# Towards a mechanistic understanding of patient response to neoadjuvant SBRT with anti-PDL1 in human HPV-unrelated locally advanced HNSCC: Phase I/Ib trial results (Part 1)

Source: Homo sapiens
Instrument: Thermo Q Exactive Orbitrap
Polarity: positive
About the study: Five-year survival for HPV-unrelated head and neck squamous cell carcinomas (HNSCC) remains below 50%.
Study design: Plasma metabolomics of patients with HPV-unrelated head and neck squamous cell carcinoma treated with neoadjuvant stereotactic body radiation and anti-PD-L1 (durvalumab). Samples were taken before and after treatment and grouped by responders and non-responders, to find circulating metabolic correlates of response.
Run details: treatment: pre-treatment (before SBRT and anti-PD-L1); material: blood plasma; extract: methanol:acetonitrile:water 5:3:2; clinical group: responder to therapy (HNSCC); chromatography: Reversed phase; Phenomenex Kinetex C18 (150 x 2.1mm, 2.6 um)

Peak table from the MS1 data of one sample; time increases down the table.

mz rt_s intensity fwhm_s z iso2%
161.044 66 3.6e4 3 - -
146.060 66 2.2e4 3 - -
149.940 66 2.1e4 5 - -
109.522 67 3.6e4 19 - -
115.095 67 1.9e4 2 - -
167.082 67 1.8e4 2 - -
130.159 67 2.4e4 7 - -
199.029 68 6.6e4 32 - -
131.049 68 3.4e4 21 - -
158.986 68 3.0e4 16 - -
128.062 68 2.9e4 6 - -
380.010 68 2.7e4 4 - -
207.033 68 2.4e4 4 - -
173.078 68 6.5e4 30 - -
185.983 68 3.1e4 19 - -
595.135 68 2.2e4 12 - -
132.004 69 2.3e4 14 - -
237.087 69 2.2e4 11 - -
143.040 69 3.4e5 32 - -
151.035 69 2.3e5 33 - -
113.071 69 2.2e5 52 - -
139.018 69 1.3e5 22 - -
184.986 69 9.2e4 31 - -
156.991 69 8.6e4 21 - -
195.993 69 7.5e4 33 - -
139.988 69 7.3e4 32 - -
345.129 69 7.2e4 10 - -
328.102 69 5.7e4 9 - -
173.030 69 5.4e4 33 - -
122.019 69 5.4e4 35 - -
141.051 69 4.5e4 34 - -
178.991 69 4.3e4 34 - -
135.003 69 4.0e4 12 - -
174.034 69 3.7e4 25 - -
94.066 69 3.4e4 30 - -
140.082 69 3.1e4 41 - -
103.055 69 2.6e4 4 - -
138.066 69 2.4e4 9 - -
119.082 69 2.4e4 4 - -
194.081 69 2.4e4 6 - -
263.149 69 2.4e4 3 - -
121.102 69 2.3e4 4 - -
199.133 69 2.2e4 9 - -
213.148 69 2.2e4 13 - -
218.984 69 2.1e4 4 - -
174.113 69 2.1e4 6 - -
214.093 69 2.1e4 5 - -
145.035 70 1.3e5 34 - -
70.030 70 4.3e4 12 - -
141.983 70 3.7e4 31 - -
100.510 70 3.4e4 30 - -
185.023 70 3.2e4 25 - -
202.029 70 3.1e4 19 - -
88.113 70 2.9e4 5 - -
125.038 70 2.9e4 25 - -
612.163 70 2.6e4 5 - -
209.154 70 2.6e4 15 - -
89.072 70 2.4e4 5 - -
201.149 70 2.3e4 4 - -
161.970 70 2.2e4 5 - -
120.024 70 2.2e5 33 - -
100.025 70 6.7e4 33 - -
122.071 70 3.6e4 45 - -
185.154 70 3.1e4 46 - -
128.082 70 3.0e4 26 - -
269.247 70 2.3e4 12 - -
150.091 70 2.2e4 7 - -
171.076 70 2.2e4 4 - -
130.008 70 2.4e5 33 - -
123.041 70 1.9e5 33 - -
200.972 70 1.1e5 33 - -
128.951 70 1.1e5 32 - -
128.019 70 9.3e4 34 - -
223.988 70 6.8e4 32 - -
241.104 70 4.1e4 28 - -
168.016 70 3.0e4 11 - -
75.101 70 3.0e4 12 - -
211.169 70 2.6e4 19 - -
155.975 70 2.6e4 4 - -
205.107 70 2.2e4 5 - -
76.077 70 2.1e4 3 - -
125.986 71 3.2e5 32 - -
143.997 71 2.4e5 32 - -
89.507 71 8.5e4 33 - -
126.972 71 5.4e4 28 - -
84.960 71 4.0e4 32 - -
146.060 71 2.5e4 5 - -
88.024 71 1.8e5 34 - -
115.964 71 5.8e4 38 - -
110.522 71 5.6e4 21 - -
82.015 71 2.7e4 7 - -
159.065 71 2.6e4 3 - -
197.117 71 2.4e4 6 - -
510.186 71 2.2e4 3 - -
131.070 71 2.3e4 13 - -
99.513 72 7.3e4 29 - -
99.014 72 3.0e4 6 - -
99.081 72 2.9e4 27 - -
230.070 72 6.2e4 18 - -
102.971 72 4.0e4 33 - -
111.985 72 3.7e4 31 - -
110.009 72 3.4e4 32 - -
162.112 72 3.2e4 4 - -
155.994 72 2.1e4 7 - -
245.034 73 4.4e4 20 - -
520.139 73 2.6e4 15 - -
128.062 73 2.3e4 2 - -
150.077 73 2.2e4 5 - -
130.159 73 2.1e4 3 - -
149.060 73 7.2e4 26 - -
111.081 73 2.9e4 43 - -
117.960 73 2.6e4 10 - -
192.065 73 2.6e4 12 - -
301.141 73 2.4e4 3 - -
131.974 74 1.3e5 35 - -
167.047 74 5.0e4 17 - -
207.054 74 3.9e4 9 - -
200.201 74 2.7e4 17 - -
149.071 74 2.7e4 13 - -
162.007 74 2.3e4 10 - -
172.170 74 2.1e4 5 - -
121.101 75 2.2e4 4 - -
533.938 75 1.0e5 33 - -
536.165 75 3.1e4 4 - -
89.072 75 2.4e4 1 - -
209.092 75 6.9e4 24 - -
100.033 75 4.3e4 34 - -
174.953 75 3.0e4 12 - -
138.066 75 3.0e4 6 - -
130.123 75 2.4e4 2 - -
184.097 75 2.2e4 7 - -
266.138 75 2.0e4 3 - -
85.077 76 2.2e5 41 - -
131.082 76 6.5e4 41 - -
189.043 76 4.3e4 19 - -
299.258 76 3.3e4 43 - -
103.087 76 3.0e4 10 - -
76.077 76 2.6e4 2 - -
88.113 76 2.6e4 11 - -
166.050 76 2.4e4 6 - -
71.030 76 1.8e4 2 - -
82.538 76 2.5e5 35 - -
186.956 76 1.2e5 31 - -
122.055 76 9.3e4 11 - -
106.095 76 6.9e4 20 - -
141.959 76 1.6e5 35 - -
221.060 76 5.4e4 20 - -
110.547 76 3.8e4 11 - -
140.071 77 6.0e4 33 - -
211.133 77 1.6e4 2 - -
165.091 78 2.9e4 20 - -
155.975 78 1.9e4 2 - -
159.969 78 1.3e5 35 - -
138.091 78 2.5e4 4 - -
172.206 78 2.3e4 11 - -
107.086 78 2.2e4 7 - -
119.082 78 2.0e4 3 - -
110.072 79 2.5e4 10 - -
89.072 79 2.5e4 4 - -
132.004 79 2.3e4 4 - -
130.123 79 2.3e4 4 - -
172.169 79 2.2e4 10 - -
137.071 79 2.1e4 10 - -
133.975 79 1.9e4 3 - -
79.019 79 2.5e5 37 - -
510.862 79 8.1e4 26 - -
98.072 79 5.1e4 39 - -
269.247 79 2.8e4 15 - -
188.128 79 2.0e4 5 - -
155.081 80 3.0e4 7 - -
121.101 80 2.5e4 15 - -
167.082 80 2.4e4 7 - -
779.855 80 1.8e5 20 1 -
759.697 80 2.8e4 3 - -
120.981 80 2.7e4 18 - -
71.050 80 2.5e4 6 - -
85.085 80 2.1e4 2 - -
158.961 81 3.3e5 33 - -
139.982 81 1.8e5 30 - -
130.967 81 5.8e4 24 - -
146.060 81 2.7e4 6 - -
128.062 81 2.3e4 6 - -
114.972 81 6.4e4 28 - -
102.014 81 5.4e4 35 - -
162.998 81 4.9e4 31 - -
211.169 81 2.6e4 8 - -
169.097 81 2.5e4 21 - -
227.164 81 2.4e4 9 - -
155.975 81 2.4e4 4 - -
180.102 81 2.1e4 2 - -
658.740 81 6.6e4 25 - -
169.977 81 6.0e4 33 - -
594.156 81 3.1e4 6 - -
232.154 81 2.9e4 5 - -
225.185 81 2.6e4 5 - -
130.159 81 2.2e4 3 - -
284.266 81 2.1e4 4 - -
669.702 82 3.8e4 13 - -
224.067 82 3.7e4 44 - -
612.163 82 3.6e4 10 - -
584.205 82 2.8e4 14 - -
539.145 82 2.3e4 8 - -
119.086 82 2.2e4 5 - -
171.076 82 2.0e4 4 - -
241.180 82 2.0e4 4 - -
164.070 82 1.8e4 4 - -
176.972 83 1.1e5 30 - -
217.105 83 3.6e4 16 - -
158.986 83 2.5e4 7 - -
211.133 83 2.2e4 8 - -
127.075 83 5.9e4 31 - -
133.562 83 5.2e4 8 - -
109.023 83 3.5e4 4 - -
149.071 83 2.5e4 3 - -
202.029 83 2.4e4 3 - -
109.522 83 2.3e4 3 - -
70.013 83 1.0e5 38 - -
193.065 83 3.4e4 14 - -
482.154 83 3.1e4 28 - -
150.027 83 2.9e4 35 - -
182.058 83 2.8e4 2 - -
109.029 83 2.6e4 24 - -
162.112 83 2.6e4 4 - -
148.977 84 6.5e4 25 - -
179.107 84 2.5e4 9 - -
88.084 84 1.5e5 20 - -
214.122 84 3.4e4 45 - -
196.126 84 3.3e4 21 - -
237.221 84 2.8e4 26 - -
206.100 84 2.5e4 11 - -
263.149 84 2.5e4 14 - -
197.117 84 2.4e4 8 - -
85.085 84 2.4e4 6 - -
205.107 84 2.4e4 7 - -
204.123 84 2.4e4 4 - -
91.543 84 2.3e4 6 - -
110.097 84 2.0e4 3 - -
124.059 85 2.8e4 38 - -
153.055 85 2.1e4 4 - -
193.122 85 2.1e4 4 - -
128.107 85 1.3e5 20 - -
171.993 85 1.0e5 32 - -
157.083 85 5.0e4 13 - -
174.128 85 3.8e4 17 - -
138.066 85 2.8e4 7 - -
125.038 85 2.4e4 7 - -
129.091 85 2.3e4 13 - -
146.060 85 2.2e4 3 - -
109.076 86 3.2e4 17 - -
101.035 86 2.7e4 38 - -
166.050 86 2.3e4 7 - -
151.112 86 4.2e4 47 - -
194.081 86 2.4e4 12 - -
213.148 86 2.2e4 6 - -
521.901 86 2.2e4 3 - -
128.082 86 2.0e4 2 - -
480.157 87 1.3e5 34 1 -
464.131 87 9.5e4 38 - -
390.111 87 7.2e4 16 - -
205.086 87 6.2e4 55 - -
703.212 87 5.4e4 20 - -
241.216 87 5.3e4 57 - -
718.858 87 5.2e4 6 - -
538.146 87 5.0e4 2 - -
557.174 87 4.6e4 19 - -
739.756 87 4.3e4 18 - -
332.119 87 4.1e4 19 - -
185.128 87 3.8e4 8 - -
227.983 87 3.6e4 26 - -
97.065 87 3.3e4 21 - -
374.098 87 3.0e4 22 - -
187.133 87 3.0e4 12 - -
731.854 87 2.7e4 4 - -
143.081 87 2.6e4 3 - -
135.117 87 2.6e4 20 - -
256.235 87 2.6e4 7 - -
676.752 87 2.5e4 4 - -
107.071 87 2.4e4 9 - -
227.164 87 2.3e4 3 - -
208.039 87 2.2e4 3 - -
163.112 87 2.2e4 2 - -
199.988 87 2.0e5 35 - -
315.092 87 6.2e4 14 - -
364.369 87 5.5e4 11 - -
702.750 87 4.8e4 14 - -
117.091 87 4.3e4 11 - -
172.097 87 4.2e4 21 - -
70.074 87 4.0e4 19 - -
123.117 87 3.5e4 48 - -
167.977 87 3.4e4 26 - -
520.138 87 3.1e4 20 - -
253.216 87 3.0e4 16 - -
536.164 87 2.8e4 8 - -
130.123 87 2.7e4 6 - -
73.029 87 2.6e4 7 - -
594.156 87 2.3e4 5 - -
392.394 87 3.6e4 7 - -
137.987 88 9.6e4 37 - -
623.003 88 7.5e4 2 - -
391.108 88 4.9e4 16 - -
173.117 88 4.5e4 15 - -
287.149 88 4.2e4 9 - -
235.133 88 4.0e4 11 - -
200.201 88 2.7e4 10 - -
201.148 88 2.6e4 4 - -
184.097 88 2.4e4 8 - -
152.128 88 2.0e4 3 - -
628.194 88 3.0e5 39 - -
698.728 88 1.3e5 15 - -
556.173 88 1.2e5 49 - -
630.193 88 1.2e5 52 - -
283.263 88 1.2e5 67 - -
135.102 88 5.5e4 11 - -
682.750 88 5.2e4 11 - -
269.211 88 4.9e4 56 - -
406.138 88 3.7e4 10 - -
75.101 88 3.5e4 14 - -
684.201 88 3.4e4 22 - -
156.966 88 3.1e4 18 - -
207.033 88 3.0e4 32 - -
504.898 88 2.6e4 4 - -
110.072 88 2.4e4 4 - -
611.167 88 2.3e4 4 - -
71.050 88 2.0e4 5 - -
165.091 89 3.1e4 15 - -
128.062 89 2.5e4 4 - -
555.176 89 1.9e5 53 - -
712.752 89 8.2e4 17 - -
702.213 89 7.2e4 45 - -
674.757 89 6.7e4 13 - -
714.702 89 5.9e4 17 - -
172.206 89 2.7e4 13 - -
120.066 89 2.5e4 4 - -
130.159 89 2.4e4 8 - -
83.537 89 2.0e4 2 - -
373.080 90 2.5e4 3 - -
376.962 90 2.3e4 2 - -
266.138 90 2.0e4 3 - -
185.117 90 2.8e4 6 - -
357.066 90 2.8e4 22 - -
356.384 91 2.3e5 17 - -
362.983 91 5.8e4 22 - -
143.081 91 2.6e4 3 - -
676.751 91 3.1e4 8 - -
164.067 91 2.8e4 5 - -
506.909 92 1.1e5 13 - -
376.380 92 3.3e4 3 - -
85.085 92 3.1e4 4 - -
126.091 92 3.1e4 12 - -
626.263 92 2.5e4 2 - -
504.874 92 2.4e4 3 - -
228.232 92 3.2e4 7 - -
109.023 92 2.5e4 3 - -
142.123 92 1.7e4 2 - -
363.387 92 3.2e4 5 - -
137.071 92 2.2e4 4 - -
623.009 93 1.0e5 4 - -
347.378 93 9.8e4 12 - -
731.703 93 6.4e4 17 - -
348.395 93 5.3e4 4 - -
376.897 93 4.9e4 11 - -
356.885 93 4.7e4 3 - -
623.390 93 3.3e4 4 - -
537.896 93 3.2e4 8 - -
253.216 93 2.8e4 11 - -
97.040 93 2.8e4 9 - -
211.169 93 2.6e4 11 - -
716.738 93 2.4e4 3 - -
312.425 93 2.3e4 4 - -
183.101 93 3.8e4 8 - -
376.878 93 2.7e4 4 - -
640.782 93 9.9e4 4 - -
179.107 93 3.1e4 5 - -
263.149 93 3.0e4 10 - -
241.180 93 2.7e4 8 - -
101.035 93 2.7e4 8 - -
225.185 93 2.5e4 2 - -
169.097 93 1.9e4 5 - -
74.061 94 2.6e5 2 - -
359.903 94 1.5e5 15 - -
235.071 94 1.2e5 13 1 -
368.393 94 9.6e4 17 - -
292.913 94 6.7e4 10 - -
730.743 94 4.8e4 17 - -
281.247 94 3.7e4 2 - -
375.954 94 3.1e4 9 - -
297.242 94 3.1e4 31 - -
146.060 94 3.0e4 10 - -
158.118 94 3.0e4 22 - -
585.816 94 2.6e4 3 - -
193.122 94 2.4e4 7 - -
163.112 94 2.2e4 4 - -
159.065 94 2.1e4 5 - -
235.169 94 1.8e4 4 - -
380.010 94 5.7e4 20 - -
326.865 94 4.4e4 8 - -
144.138 94 3.5e4 9 - -
135.117 94 3.1e4 7 - -
141.055 94 3.0e4 33 - -
163.060 94 3.0e4 6 - -
